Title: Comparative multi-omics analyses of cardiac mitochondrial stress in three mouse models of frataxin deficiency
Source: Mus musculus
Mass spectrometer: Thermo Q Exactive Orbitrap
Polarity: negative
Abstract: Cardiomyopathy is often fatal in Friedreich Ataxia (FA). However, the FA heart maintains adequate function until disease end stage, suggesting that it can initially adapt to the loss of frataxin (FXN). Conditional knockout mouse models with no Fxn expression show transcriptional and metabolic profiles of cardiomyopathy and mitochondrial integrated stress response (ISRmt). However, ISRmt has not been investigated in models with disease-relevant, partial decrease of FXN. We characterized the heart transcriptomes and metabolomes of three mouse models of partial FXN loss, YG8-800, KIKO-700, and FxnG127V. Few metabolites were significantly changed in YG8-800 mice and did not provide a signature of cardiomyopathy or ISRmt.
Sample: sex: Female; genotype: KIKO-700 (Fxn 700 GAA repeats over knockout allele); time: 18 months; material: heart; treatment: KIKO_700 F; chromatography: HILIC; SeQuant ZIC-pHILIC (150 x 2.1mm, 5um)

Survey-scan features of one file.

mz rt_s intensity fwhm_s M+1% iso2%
750.775 777 1.8e4 20 - -
254.913 779 1.2e5 14 - -
145.014 779 1.1e5 13 - -
630.818 779 6.4e4 29 - -
240.018 779 3.6e4 13 - -
330.870 779 2.4e4 25 - -
404.053 779 2.2e4 35 - -
97.029 779 2.1e4 118 - -
177.048 779 1.9e4 8 - -
136.033 779 1.7e4 12 - -
125.900 779 1.5e4 11 - -
198.918 780 9.3e4 39 - -
314.019 780 3.2e4 16 - -
157.062 780 2.0e4 277 - -
327.114 780 2.0e4 41 - -
119.031 780 1.6e4 8 - -
112.012 780 1.4e4 5 - -
425.080 781 7.7e4 14 - -
554.823 781 3.8e4 29 - -
210.008 781 3.0e4 9 - -
204.999 781 2.3e4 17 - -
330.879 781 2.1e4 29 - -
241.060 781 1.6e4 9 - -
185.057 781 1.5e4 25 - -
173.057 781 1.5e4 16 - -
143.054 781 1.4e4 12 - -
205.072 781 1.3e4 14 - -
187.072 781 1.3e4 9 - -
117.056 783 5.4e4 21 - -
150.001 783 3.3e4 42 - -
128.040 783 2.9e4 21 - -
456.847 783 2.7e4 14 - -
434.851 783 2.3e4 14 - -
454.838 783 1.8e4 18 - -
127.034 783 1.7e4 30 - -
89.046 783 1.7e4 47 - -
109.008 783 1.4e4 5 - -
133.006 784 1.1e5 18 - -
686.122 784 2.9e4 16 - -
523.057 784 2.1e4 10 - -
163.061 784 1.8e4 9 - -
170.082 784 1.5e4 22 - -
232.902 784 1.5e4 9 - -
172.025 784 1.2e4 14 - -
336.887 785 1.2e5 22 - -
342.557 785 3.6e4 16 - -
652.800 785 3.2e4 24 - -
133.040 785 2.0e4 36 - -
158.126 785 1.6e4 30 - -
534.819 785 1.6e4 20 - -
450.829 785 1.5e4 11 - -
100.012 787 1.5e4 10 - -
144.981 787 1.5e4 34 - -
197.045 787 1.3e4 8 - -
183.066 787 1.2e4 18 - -
133.001 788 5.1e4 15 - -
132.804 788 3.1e4 8 - -
133.225 788 2.8e4 15 - -
331.947 788 2.2e4 8 - -
254.949 788 2.1e4 13 - -
175.051 788 2.0e4 44 - -
138.039 788 1.7e4 9 - -
106.041 788 1.6e4 10 - -
238.976 789 5.7e4 12 - -
372.931 789 5.1e4 14 - -
470.909 789 4.6e4 12 - -
448.927 789 2.4e4 8 - -
139.023 789 2.3e4 34 - -
180.066 789 2.2e4 295 - -
180.041 789 1.9e4 34 - -
113.027 789 1.4e4 8 - -
350.950 791 1.0e5 14 - -
290.981 791 5.5e4 13 - -
150.042 791 2.9e4 34 - -
201.135 791 2.2e4 17 - -
144.045 791 2.0e4 283 - -
162.056 791 2.0e4 315 - -
289.017 792 1.2e5 13 - -
152.046 792 4.8e4 274 - -
267.035 792 2.8e4 12 - -
408.976 792 2.6e4 9 - -
352.926 792 2.4e4 13 - -
215.005 792 2.2e4 17 - -
160.061 792 2.1e4 254 - -
98.036 792 2.0e4 34 - -
128.072 792 1.9e4 94 - -
112.987 792 1.4e4 8 - -
386.969 793 8.2e4 10 - -
115.000 793 3.5e4 25 - -
175.025 793 3.2e4 26 - -
168.991 794 1.4e5 22 - -
117.056 794 6.2e4 265 - -
167.046 794 4.9e4 299 - -
232.939 794 4.2e4 21 - -
215.017 794 4.1e4 15 - -
142.014 794 3.0e4 292 - -
194.997 794 2.6e4 25 - -
185.118 794 2.4e4 47 - -
535.037 794 2.3e4 17 - -
310.988 794 2.3e4 9 - -
145.087 794 2.2e4 361 - -
161.006 794 2.1e4 9 - -
132.642 794 2.1e4 13 - -
110.044 794 1.9e4 5 - -
236.988 794 1.9e4 25 - -
129.970 794 1.7e4 46 - -
152.071 794 1.6e4 286 - -
140.071 794 1.6e4 25 - -
276.109 794 1.4e4 13 - -
460.028 796 1.4e5 16 - -
132.972 796 9.9e4 12 - -
179.035 796 6.4e4 428 - -
133.032 796 5.8e4 10 - -
579.986 796 5.4e4 17 - -
615.085 796 4.8e4 16 - -
349.022 796 3.9e4 23 - -
303.012 796 2.3e4 16 - -
114.002 796 2.3e4 151 - -
236.999 796 1.9e4 15 - -
133.388 796 1.9e4 9 - -
89.044 796 1.8e4 78 - -
120.045 796 1.7e4 13 - -
199.097 796 1.6e4 14 - -
137.072 796 1.6e4 8 - -
133.028 797 5.4e4 13 - -
558.004 797 3.7e4 12 - -
148.040 797 2.9e4 293 - -
266.967 797 2.2e4 19 - -
148.023 797 2.2e4 22 - -
154.996 797 2.1e4 13 - -
227.202 797 2.1e4 254 - -
268.916 797 1.9e4 18 - -
125.061 797 1.5e4 10 - -
677.962 798 3.4e4 14 - -
126.056 798 3.1e4 295 - -
163.051 798 2.3e4 283 - -
149.036 798 1.9e4 191 - -
143.021 798 1.8e4 73 - -
482.009 800 4.8e4 17 - -
384.032 800 4.1e4 14 - -
393.044 800 3.8e4 12 - -
121.039 800 2.2e4 193 - -
181.050 800 1.8e4 260 - -
725.108 800 1.8e4 9 - -
188.056 800 1.7e4 129 - -
192.991 800 1.5e4 14 - -
157.014 800 1.5e4 14 - -
601.967 800 1.3e4 8 - -
154.025 801 4.1e4 40 - -
685.006 801 3.4e4 14 - -
622.080 801 2.8e4 10 - -
204.030 801 2.2e4 249 - -
168.066 801 2.1e4 288 - -
197.057 801 1.8e4 21 - -
222.028 801 1.6e4 26 - -
196.025 801 1.6e4 34 - -
136.991 801 1.6e4 21 - -
115.009 801 1.5e4 8 - -
127.034 801 1.5e4 113 - -
128.040 802 2.8e4 35 - -
472.062 802 2.2e4 12 - -
119.039 802 1.9e4 84 - -
347.039 802 1.8e4 22 - -
382.550 802 1.5e4 8 - -
191.046 802 1.4e4 17 - -
174.019 802 1.4e4 26 - -
378.981 803 5.9e4 17 - -
357.070 803 3.6e4 17 - -
536.068 803 3.4e4 12 - -
157.025 803 1.7e4 278 - -
136.007 803 1.6e4 8 - -
182.997 805 3.5e4 17 - -
212.980 805 2.6e4 14 - -
454.976 805 2.5e4 17 - -
574.935 805 2.2e4 18 - -
163.018 805 2.1e4 13 - -
587.029 805 2.1e4 13 - -
172.025 805 1.4e4 24 - -
498.940 806 2.0e4 15 - -
177.048 806 1.7e4 5 - -
596.917 806 1.6e4 8 - -
476.958 807 4.6e4 18 - -
519.052 807 3.8e4 14 - -
341.025 807 3.7e4 17 - -
358.948 807 3.3e4 12 - -
170.997 807 2.2e4 24 - -
188.035 807 1.8e4 291 - -
238.910 807 1.5e4 21 - -
274.872 809 2.2e4 16 - -
177.034 809 1.9e4 22 - -
153.067 809 1.8e4 30 - -
109.008 809 1.3e4 22 - -
254.913 810 6.0e4 19 - -
128.030 810 2.6e4 46 - -
119.030 810 2.1e4 287 - -
117.015 810 1.8e4 247 - -
416.966 810 1.5e4 11 - -
117.016 810 1.4e4 28 - -
349.054 810 1.4e4 8 - -
213.026 810 1.4e4 5 - -
177.047 811 1.8e4 16 - -
456.847 811 1.7e4 20 - -
434.851 811 1.6e4 13 - -
304.991 811 1.5e4 15 - -
742.067 813 6.1e4 17 25 -
296.008 813 2.5e4 34 - -
467.044 813 2.3e4 13 - -
276.937 813 1.8e4 28 - -
275.088 813 1.7e4 8 - -
159.965 813 1.5e4 22 - -
298.931 814 6.0e4 29 - -
238.981 814 2.3e4 65 - -
402.995 814 2.1e4 17 - -
564.063 814 2.0e4 11 - -
358.869 814 1.3e4 13 - -
112.012 814 1.3e4 15 - -
554.822 814 1.2e4 11 - -
306.940 815 5.6e4 17 - -
138.039 815 1.7e4 7 - -
117.023 815 1.5e4 9 - -
338.066 817 7.9e4 24 - -
198.959 817 2.9e4 108 - -
181.947 817 2.4e4 18 - -
415.036 817 1.6e4 9 - -
423.022 818 9.4e4 12 15 -
130.062 818 4.6e4 7 - -
135.024 818 2.3e4 26 - -
422.026 818 2.0e4 12 - -
114.030 818 1.5e4 12 - -
207.004 818 1.3e4 16 - -
156.925 818 1.3e4 17 - -
228.996 819 4.6e4 17 - -
326.973 819 4.0e4 14 - -
169.025 819 1.7e4 75 - -
348.955 819 1.4e4 9 - -
173.118 819 1.2e4 49 - -
117.023 821 1.7e4 14 - -
157.012 821 1.7e4 20 - -
105.038 821 1.6e4 13 - -
110.001 821 1.5e4 42 - -
283.028 821 1.3e4 18 - -
288.084 822 3.6e4 20 - -
177.047 822 2.0e4 41 - -
175.036 822 1.7e4 9 - -
127.998 822 1.2e4 18 - -
150.001 823 3.4e4 9 - -
261.073 823 2.9e4 14 - -
112.987 823 1.9e4 8 - -
119.039 823 1.9e4 248 - -
118.969 823 1.2e4 10 - -
243.062 825 2.1e4 21 - -
195.041 825 1.6e4 279 - -
505.988 826 9.1e4 48 - -
286.033 826 3.4e4 25 - -
829.079 826 3.3e4 16 - -
263.475 826 2.7e4 30 - -
205.071 826 1.4e4 10 - -
280.013 826 1.4e4 24 - -
136.991 826 1.3e4 49 - -
709.121 827 1.1e5 14 27 -
282.029 827 4.2e4 16 - -
753.084 827 3.6e4 16 - -
851.060 827 1.9e4 16 - -
304.078 827 1.3e4 8 - -
135.895 827 1.3e4 13 - -
100.012 827 1.2e4 14 - -
231.006 827 1.2e4 13 - -
655.109 828 3.2e4 16 - -
139.999 828 2.2e4 233 - -
747.070 828 1.3e4 10 - -
306.067 830 1.0e5 12 26 -
731.103 830 8.1e4 17 26 -
150.001 830 3.0e4 9 - -
171.041 830 1.7e4 282 - -
72.009 830 1.7e4 252 - -
649.093 830 1.7e4 13 - -
114.030 830 1.6e4 22 - -
229.046 830 1.6e4 9 - -
191.010 830 1.3e4 17 - -
221.984 831 4.7e4 6 - -
130.062 831 4.3e4 8 - -
247.057 831 4.0e4 13 - -
247.166 831 2.2e4 18 - -
168.005 831 2.0e4 46 - -
130.014 831 1.8e4 259 - -
206.010 831 1.4e4 10 - -
129.970 831 1.3e4 42 - -
149.988 832 2.6e4 188 - -
149.989 832 2.1e4 21 - -
156.001 832 1.8e4 239 - -
118.005 832 1.7e4 95 - -
219.051 832 1.7e4 16 - -
293.486 832 1.6e4 21 - -
140.071 832 1.4e4 27 - -
192.991 832 1.3e4 26 - -
190.036 834 5.9e4 13 - -
195.992 835 8.4e4 21 - -
152.002 835 2.0e4 26 - -
165.040 836 7.1e4 26 - -
554.122 836 1.4e4 11 - -
197.045 836 1.3e4 60 - -
403.555 838 1.9e4 17 - -
173.009 838 1.3e4 42 - -
118.998 839 5.9e4 19 - -
276.940 839 1.8e4 25 - -
203.056 839 1.3e4 12 - -
197.057 839 1.3e4 15 - -
170.082 839 1.3e4 31 - -
209.030 840 1.4e5 28 - -
154.975 840 5.5e4 17 - -
132.057 840 1.3e4 24 - -
150.001 842 3.3e4 16 - -
256.236 842 1.5e4 32 - -
143.054 842 1.4e4 69 - -
122.036 842 1.3e4 17 - -
125.900 842 1.3e4 11 - -
184.985 843 9.2e4 21 - -
260.976 843 7.5e4 33 - -
236.023 843 4.9e4 15 - -
154.928 843 4.3e4 67 - -
313.004 843 3.7e4 25 - -
308.057 843 1.5e4 20 - -
110.044 843 1.5e4 53 - -
181.014 843 1.5e4 20 - -
238.910 843 1.4e4 19 - -
434.851 843 1.4e4 27 - -
252.924 843 1.4e4 12 - -
303.083 846 7.5e4 13 - -
149.009 846 1.7e4 21 - -
285.073 846 1.5e4 7 - -
275.088 846 1.4e4 12 - -
161.010 846 1.3e4 17 - -
110.001 846 1.3e4 16 - -
401.060 847 2.1e4 12 - -
121.041 848 2.4e4 288 - -
807.008 848 2.2e4 16 - -
235.046 848 1.3e4 19 - -
158.127 848 1.2e4 36 - -
333.030 850 2.5e4 13 - -
709.032 850 2.3e4 15 - -
274.872 850 2.1e4 27 - -
763.044 850 1.6e4 12 - -
137.044 850 1.5e4 27 - -
97.041 850 1.3e4 20 - -
687.050 851 8.7e4 17 23 -
223.020 851 3.6e4 36 - -
588.074 851 3.3e4 17 - -
181.947 851 2.0e4 27 - -
260.963 851 1.6e4 27 - -
172.958 851 1.5e4 46 - -
118.969 851 1.4e4 29 - -
261.073 852 4.4e4 15 - -
283.028 852 2.1e4 35 - -
785.026 852 2.0e4 15 - -
217.980 852 2.0e4 15 - -
358.942 852 1.4e4 20 - -
243.062 852 1.4e4 19 - -
330.060 852 1.3e4 11 - -
185.057 852 1.2e4 11 - -
150.001 854 3.1e4 16 - -
181.009 854 1.5e4 53 - -
140.072 854 1.4e4 20 - -
282.957 855 2.9e4 32 - -
195.906 855 2.5e4 32 - -
128.010 855 2.4e4 197 - -
151.026 855 1.3e4 35 - -
112.012 855 1.3e4 45 - -
387.045 856 6.0e4 12 - -
189.124 856 2.7e4 17 - -
136.007 856 1.7e4 15 - -
394.906 856 1.3e4 19 - -
254.959 858 4.1e4 106 - -
311.050 858 3.3e4 13 - -
229.046 858 2.1e4 8 - -
409.026 858 1.8e4 11 - -
156.925 858 1.3e4 27 - -
247.057 859 7.9e4 12 - -
395.088 859 3.5e4 16 - -
272.883 859 2.7e4 27 - -
299.006 859 2.7e4 36 - -
388.993 859 2.6e4 12 - -
185.118 859 1.8e4 214 - -
117.929 859 1.6e4 28 - -
210.972 862 5.4e4 12 - -
132.995 862 3.2e4 11 - -
208.947 862 2.4e4 9 - -
128.039 862 2.1e4 93 - -
128.030 862 2.1e4 12 - -
193.062 862 1.4e4 7 - -
186.965 863 3.9e4 13 - -
546.075 863 1.3e4 12 - -
205.035 864 1.3e5 12 - -
288.950 864 3.3e4 12 - -
166.975 866 4.1e4 15 - -
208.937 866 3.4e4 9 - -
304.982 866 3.1e4 7 - -
272.914 866 2.0e4 20 - -
125.900 866 1.4e4 9 - -
745.086 866 1.2e4 8 - -
254.904 867 2.3e4 19 - -
